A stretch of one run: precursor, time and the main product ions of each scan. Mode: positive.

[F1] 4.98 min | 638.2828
130.051 [144] 177.034 [999] 179.050 [539] 233.060 [132] 283.173 [149] 285.188 [251]
306.079 [203] 308.094 [463] 317.161 [132] 592.277 [167]

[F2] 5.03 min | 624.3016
476.001 [22] 477.995 [42] 540.013 [100] 558.024 [38] 622.037 [999]

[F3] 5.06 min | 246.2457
88.076 [139] 106.088 [79] 149.011 [37] 228.234 [190] 246.246 [999]

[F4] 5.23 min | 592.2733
162.023 [225] 177.034 [999] 179.049 [500] 231.046 [243] 233.061 [179] 285.079 [311]
285.188 [797] 306.078 [177] 308.096 [455] 317.160 [198]

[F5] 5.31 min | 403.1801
95.050 [206] 159.118 [169] 187.112 [157] 199.114 [293] 267.140 [214] 297.152 [226]
313.146 [999] 314.150 [175] 325.147 [427] 343.157 [299]

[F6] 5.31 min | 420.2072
187.113 [159] 199.113 [326] 231.104 [166] 267.142 [254] 279.140 [143] 297.152 [167]
313.146 [999] 314.151 [213] 325.148 [435] 343.158 [247]

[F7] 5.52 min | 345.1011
148.053 [83] 284.071 [891] 285.074 [155] 312.066 [804] 313.069 [141] 315.054 [75]
329.069 [72] 330.077 [646] 331.081 [105] 345.101 [999]

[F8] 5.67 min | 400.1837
126.038 [256] 132.013 [229] 137.133 [167] 154.033 [230] 172.044 [645] 174.023 [111]
200.038 [999] 201.043 [88] 218.048 [236] 246.044 [613]

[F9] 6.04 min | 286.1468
115.055 [207] 135.045 [354] 143.050 [258] 151.100 [42] 159.045 [57] 171.045 [221]
173.061 [94] 201.056 [999] 202.060 [114] 286.146 [138]

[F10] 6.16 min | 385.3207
112.087 [127] 144.103 [243] 158.092 [162] 186.125 [893] 187.127 [65] 200.202 [63]
326.272 [281] 368.294 [354] 369.300 [66] 385.322 [999]

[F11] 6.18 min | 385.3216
70.066 [83] 112.088 [140] 144.103 [372] 158.093 [203] 186.125 [844] 187.125 [66]
200.205 [62] 326.271 [278] 368.295 [298] 385.322 [999]

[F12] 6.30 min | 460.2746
107.086 [141] 111.047 [65] 119.086 [999] 120.090 [111] 129.056 [68] 135.081 [514]
136.085 [50] 147.065 [55] 281.140 [46] 415.217 [38]

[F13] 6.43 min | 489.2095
131.003 [153] 149.013 [335] 167.025 [71] 228.970 [619] 246.981 [999] 264.992 [92]
397.162 [700] 398.164 [110] 415.174 [584] 416.174 [75]

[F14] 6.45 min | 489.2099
131.003 [181] 149.012 [338] 228.971 [377] 246.981 [999] 264.993 [85] 341.135 [59]
397.162 [636] 398.166 [107] 415.173 [393] 416.171 [87]

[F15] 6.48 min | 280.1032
148.087 [141] 178.032 [464] 179.036 [61] 179.056 [143] 206.063 [217] 234.061 [434]
235.064 [92] 252.022 [71] 252.070 [999] 253.075 [128]

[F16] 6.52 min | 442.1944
81.071 [72] 85.029 [332] 121.101 [59] 137.133 [71] 144.104 [115] 145.049 [99]
200.038 [190] 204.120 [61] 288.056 [191] 440.341 [999]

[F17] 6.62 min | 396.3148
85.029 [563] 86.032 [57] 105.070 [60] 133.100 [83] 144.102 [203] 235.210 [51]
307.162 [58] 353.172 [310] 371.190 [80] 396.316 [999]

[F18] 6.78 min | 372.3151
85.029 [999] 86.034 [69] 144.102 [206] 211.210 [142] 284.146 [153] 313.241 [274]
314.241 [72] 328.138 [69] 330.153 [112] 372.315 [874]

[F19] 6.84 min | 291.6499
86.097 [272] 104.107 [519] 125.001 [213] 131.002 [204] 154.943 [262] 180.958 [320]
184.074 [999] 192.961 [236] 198.970 [300] 216.981 [244]

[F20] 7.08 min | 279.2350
67.056 [241] 81.071 [537] 95.086 [467] 104.111 [253] 107.085 [219] 118.922 [226]
125.000 [625] 136.932 [334] 184.075 [999] 240.103 [286]

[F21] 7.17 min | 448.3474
85.030 [381] 93.070 [58] 95.086 [86] 119.086 [99] 121.101 [94] 133.100 [78]
144.103 [188] 147.118 [69] 157.050 [78] 448.348 [999]

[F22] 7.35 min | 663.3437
177.111 [7] 184.076 [8] 337.120 [8] 543.392 [21] 544.392 [11] 561.405 [9]
563.410 [21] 622.036 [51] 663.344 [999]

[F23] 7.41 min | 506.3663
86.096 [137] 104.108 [711] 125.001 [422] 166.064 [104] 181.026 [265] 184.074 [999]
185.079 [54] 240.102 [232] 467.355 [51] 506.368 [940]

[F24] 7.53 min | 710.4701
184.074 [26] 205.124 [64] 219.139 [79] 301.219 [999] 302.222 [196] 323.204 [31]
347.225 [39] 369.207 [492] 370.208 [35]

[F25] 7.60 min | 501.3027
195.003 [136] 228.980 [78] 308.948 [135] 341.308 [614] 443.257 [119] 461.269 [999]
462.271 [165] 477.235 [313] 478.237 [107] 495.242 [133]

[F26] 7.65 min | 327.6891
104.106 [293] 112.991 [184] 131.004 [154] 149.013 [138] 163.019 [102] 180.959 [217]
184.074 [999] 198.969 [108] 210.967 [114] 228.980 [180]

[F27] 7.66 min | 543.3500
86.097 [33] 104.107 [356] 146.982 [145] 184.075 [50] 341.309 [190] 487.285 [999]
488.286 [190] 506.365 [96] 513.814 [43] 543.351 [67]

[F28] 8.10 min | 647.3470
184.076 [118] 337.104 [64] 647.347 [999]

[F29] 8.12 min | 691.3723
184.074 [136] 691.374 [999]

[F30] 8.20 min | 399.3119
175.016 [306] 193.029 [42] 231.079 [135] 399.311 [999]

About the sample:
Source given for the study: food metagenome
Instrument: maXis
Study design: A reference collection of about 3500 food and beverage samples from the Global FoodOmics Project, analysed by untargeted LC-MS/MS to support a food-specific spectral search tool. The runs are not arranged as a controlled experiment with comparison groups.
Material: food and beverage
Method: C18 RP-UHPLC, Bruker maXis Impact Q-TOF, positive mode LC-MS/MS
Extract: ethanol
Study: Global Foodomics dataset 3500
Accession: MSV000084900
